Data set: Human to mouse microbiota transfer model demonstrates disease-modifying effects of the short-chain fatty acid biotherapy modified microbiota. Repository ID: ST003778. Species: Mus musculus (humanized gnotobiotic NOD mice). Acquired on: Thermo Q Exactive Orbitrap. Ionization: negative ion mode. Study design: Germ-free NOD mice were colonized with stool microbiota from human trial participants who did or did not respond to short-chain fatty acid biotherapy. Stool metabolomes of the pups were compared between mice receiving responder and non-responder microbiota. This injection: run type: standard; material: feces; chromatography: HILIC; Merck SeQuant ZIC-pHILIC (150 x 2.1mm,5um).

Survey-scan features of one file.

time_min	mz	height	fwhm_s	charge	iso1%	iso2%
21.15	146.0247	3.2e4	15	-	-	-
21.17	403.8084	4.0e4	63	-	-	-
21.17	501.7845	3.6e4	15	-	-	-
21.17	614.7404	3.5e4	31	-	-	-
21.17	700.7023	3.3e4	8	-	-	-
21.18	232.9247	4.2e4	161	-	-	-
21.18	257.8945	3.9e4	60	-	-	-
21.18	590.7339	3.7e4	9	-	-	-
21.18	465.8167	3.3e4	20	-	-	-
21.18	654.7139	3.1e4	20	-	-	-
21.20	323.8578	1.1e5	141	-	-	-
21.20	292.8561	8.2e4	92	-	-	-
21.20	424.8008	7.8e4	79	-	-	-
21.20	477.7842	5.3e4	91	-	-	-
21.22	479.7961	7.3e4	46	-	-	-
21.22	226.8856	5.0e4	87	-	-	-
21.22	300.8529	4.7e4	12	-	-	-
21.22	467.7865	4.6e4	52	-	-	-
21.22	345.8480	3.9e4	44	-	-	-
21.23	358.8287	7.3e4	79	-	-	-
21.23	586.7527	3.2e4	17	-	-	-
21.25	98.9668	1.7e5	13	-	-	-
21.25	376.8401	1.1e5	60	-	-	-
21.25	509.7731	5.7e4	39	-	-	-
21.25	320.8493	5.5e4	51	-	-	-
21.25	620.7153	3.3e4	7	-	-	-
21.25	400.8407	3.2e4	15	-	-	-
21.26	391.8424	1.2e5	149	-	-	-
21.26	143.9155	6.7e4	45	-	-	-
21.26	485.7715	3.3e4	19	-	-	-
21.28	532.7748	4.0e4	116	-	-	-
21.28	558.7477	3.4e4	16	-	-	-
21.30	497.7768	3.4e4	39	-	-	-
21.31	253.8878	1.3e5	166	-	-	-
21.31	270.8754	8.1e4	94	-	-	-
21.31	353.8350	7.7e4	101	-	-	-
21.31	529.7681	5.2e4	64	-	-	-
21.33	303.8616	1.1e5	125	-	-	-
21.33	304.8608	6.4e4	175	-	-	-
21.33	523.7771	3.2e4	14	-	-	-
21.34	296.8719	4.8e4	9	-	-	-
21.34	662.7009	3.2e4	14	-	-	-
21.36	406.8171	6.8e4	109	-	-	-
21.36	314.8575	6.1e4	56	-	-	-
21.36	372.8673	3.3e4	21	-	-	-
21.38	373.8315	7.2e4	75	-	-	-
21.38	384.8267	6.6e4	66	-	-	-
21.38	423.8044	4.5e4	88	-	-	-
21.38	278.8643	3.2e4	42	-	-	-
21.39	459.8000	6.4e4	132	-	-	-
21.39	381.8186	4.0e4	183	-	-	-
21.39	349.8308	3.6e4	22	-	-	-
21.39	590.7346	3.5e4	6	-	-	-
21.41	449.8023	6.3e4	38	-	-	-
21.41	331.8458	6.1e4	244	-	-	-
21.41	573.7510	3.7e4	39	-	-	-
21.41	700.7035	3.4e4	7	-	-	-
21.42	583.7482	3.9e4	100	-	-	-
21.44	274.8835	3.5e4	68	-	-	-
21.46	444.7985	8.7e4	258	-	-	-
21.46	254.8880	4.2e4	47	-	-	-
21.47	136.8917	1.2e5	36	-	-	-
21.47	402.8385	5.9e4	34	-	-	-
21.47	544.7722	4.7e4	55	-	-	-
21.47	550.7609	4.3e4	40	-	-	-
21.47	551.7586	3.5e4	43	-	-	-
21.47	586.7546	3.1e4	41	-	-	-
21.49	441.8160	9.8e4	64	-	-	-
21.49	426.0216	4.3e4	59	-	-	-
21.50	313.8614	8.5e4	98	-	-	-
21.50	250.8795	7.6e4	67	-	-	-
21.50	594.7455	5.4e4	53	-	-	-
21.50	522.7800	4.6e4	64	-	-	-
21.50	588.7252	3.4e4	6	-	-	-
21.52	358.8568	2.0e5	136	-	-	-
21.52	408.8303	1.1e5	70	-	-	-
21.52	414.8039	5.0e4	122	-	-	-
21.54	195.9057	1.7e5	40	-	-	-
21.54	580.7399	4.3e4	119	-	-	-
21.54	135.8947	3.8e4	41	-	-	-
21.54	92.9673	3.6e4	35	-	-	-
21.54	176.8951	3.4e4	38	-	-	-
21.55	196.9030	6.5e4	33	-	-	-
21.55	363.8347	6.0e4	67	-	-	-
21.55	506.7639	3.9e4	16	-	-	-
21.55	634.7271	3.6e4	4	-	-	-
21.57	117.9286	2.1e5	39	1	11	-
21.57	411.8395	9.6e4	142	-	-	-
21.57	511.7853	5.9e4	65	-	-	-
21.57	343.8381	5.6e4	57	-	-	-
21.57	456.7910	4.9e4	96	-	-	-
21.57	357.8428	4.7e4	136	-	-	-
21.57	483.8015	4.3e4	12	-	-	-
21.57	502.7855	4.2e4	66	-	-	-
21.57	630.7138	3.8e4	16	-	-	-
21.58	404.8067	7.3e4	105	-	-	-
21.58	488.7803	6.8e4	122	-	-	-
21.58	570.7434	4.5e4	28	-	-	-
21.58	632.7225	4.4e4	18	-	-	-
21.58	354.8344	4.3e4	36	-	-	-
21.58	400.8404	4.2e4	33	-	-	-
21.58	413.8075	4.0e4	11	-	-	-
21.58	352.8629	3.9e4	18	-	-	-
21.58	579.7413	3.9e4	13	-	-	-
21.58	233.3976	3.7e4	9	-	-	-
21.58	236.4061	3.5e4	75	-	-	-
21.58	312.8585	3.4e4	21	-	-	-
21.58	569.7448	3.2e4	16	-	-	-
21.60	461.8131	8.2e4	108	-	-	-
21.60	608.7226	4.0e4	9	-	-	-
21.60	561.7583	3.9e4	94	-	-	-
21.60	549.7501	3.4e4	5	-	-	-
21.60	712.6809	3.3e4	7	-	-	-
21.62	302.8658	1.8e5	355	-	-	-
21.62	396.8217	6.7e4	61	-	-	-
21.62	118.9269	6.4e4	30	-	-	-
21.62	238.9078	4.9e4	7	-	-	-
21.62	564.7657	4.2e4	49	-	-	-
21.63	399.8288	6.8e4	150	-	-	-
21.63	686.7021	4.4e4	7	-	-	-
21.63	277.8951	3.9e4	99	-	-	-
21.63	615.7376	3.5e4	17	-	-	-
21.63	575.7622	3.3e4	8	-	-	-
21.65	172.9169	1.2e5	464	-	-	-
21.65	272.8855	7.6e4	42	-	-	-
21.65	541.7630	5.9e4	14	-	-	-
21.65	263.8876	5.3e4	114	-	-	-
21.65	612.7286	5.0e4	24	-	-	-
21.66	114.9339	8.2e4	34	-	-	-
21.66	416.8165	6.1e4	66	-	-	-
21.66	662.7026	3.5e4	5	-	-	-
21.66	289.3883	3.5e4	22	-	-	-
21.68	491.7900	6.6e4	73	-	-	-
21.68	453.8278	6.0e4	135	-	-	-
21.68	407.8165	4.3e4	48	-	-	-
21.68	375.8450	4.0e4	57	-	-	-
21.68	523.7798	3.9e4	10	-	-	-
21.68	559.7463	3.7e4	81	-	-	-
21.68	700.7029	3.2e4	18	-	-	-
21.70	470.7962	4.2e4	70	-	-	-
21.70	378.8528	4.0e4	74	-	-	-
21.70	558.7500	3.7e4	14	-	-	-
21.71	633.7239	3.6e4	20	-	-	-
21.71	433.8277	3.4e4	29	-	-	-
21.73	346.8464	1.4e5	303	-	-	-
21.73	338.8363	5.8e4	83	-	-	-
21.73	469.7988	5.7e4	76	-	-	-
21.73	398.8298	3.6e4	29	-	-	-
21.73	497.7773	3.6e4	15	-	-	-
21.73	436.8368	3.2e4	10	-	-	-
21.76	434.8004	5.3e4	70	-	-	-
21.76	476.7871	4.8e4	103	-	-	-
21.78	312.8580	3.5e4	57	-	-	-
21.79	641.7080	3.4e4	13	-	-	-
21.81	260.8805	8.8e4	215	-	-	-
21.81	510.7723	7.6e4	125	-	-	-
21.81	247.9115	6.4e4	51	-	-	-
21.81	526.7582	3.3e4	14	-	-	-
21.83	519.7716	4.2e4	65	-	-	-
21.83	460.7998	3.2e4	32	-	-	-
21.84	499.7760	3.8e4	155	-	-	-
21.89	590.7342	3.7e4	25	-	-	-
21.89	291.8688	3.5e4	34	-	-	-
21.91	238.9084	4.1e4	15	-	-	-
21.91	186.9205	3.3e4	45	-	-	-
21.92	616.7358	3.5e4	14	-	-	-
21.94	300.8945	4.0e4	14	-	-	-
21.96	549.7493	3.4e4	27	-	-	-
21.96	672.7009	3.2e4	42	-	-	-
21.97	644.7158	3.8e4	65	-	-	-
22.00	94.9928	4.4e4	17	-	-	-
22.02	98.9668	2.0e5	69	-	-	-
22.02	558.7486	3.7e4	35	-	-	-
22.02	614.7426	3.7e4	13	-	-	-
22.04	254.8879	3.3e4	29	-	-	-
22.05	293.8653	9.6e4	114	-	-	-
22.07	538.7533	3.9e4	82	-	-	-
22.10	490.7912	4.1e4	27	-	-	-
22.10	566.7360	3.5e4	13	-	-	-
22.12	590.7381	3.3e4	26	-	-	-
22.15	238.9126	5.5e4	37	-	-	-
22.15	611.7295	3.4e4	22	-	-	-
22.15	636.7294	3.3e4	59	-	-	-
22.15	194.9296	3.2e4	26	-	-	-
22.17	529.7682	3.7e4	33	-	-	-
22.18	446.7918	7.1e4	273	-	-	-
22.20	396.8217	6.2e4	41	-	-	-
22.22	569.7435	3.2e4	16	-	-	-
22.23	94.9926	5.1e4	10	-	-	-
22.23	364.8291	4.6e4	35	-	-	-
22.31	398.8301	3.6e4	8	-	-	-
22.33	90.9773	3.2e4	25	-	-	-
22.35	370.8468	3.4e4	19	-	-	-
22.35	258.8924	3.3e4	85	-	-	-
22.39	278.8641	3.3e4	130	-	-	-
22.43	158.9443	3.5e4	71	-	-	-
22.49	118.9515	3.5e4	194	-	-	-
22.51	654.7152	4.0e4	12	-	-	-
22.51	210.9316	3.7e4	89	-	-	-
22.53	561.7530	3.2e4	9	-	-	-
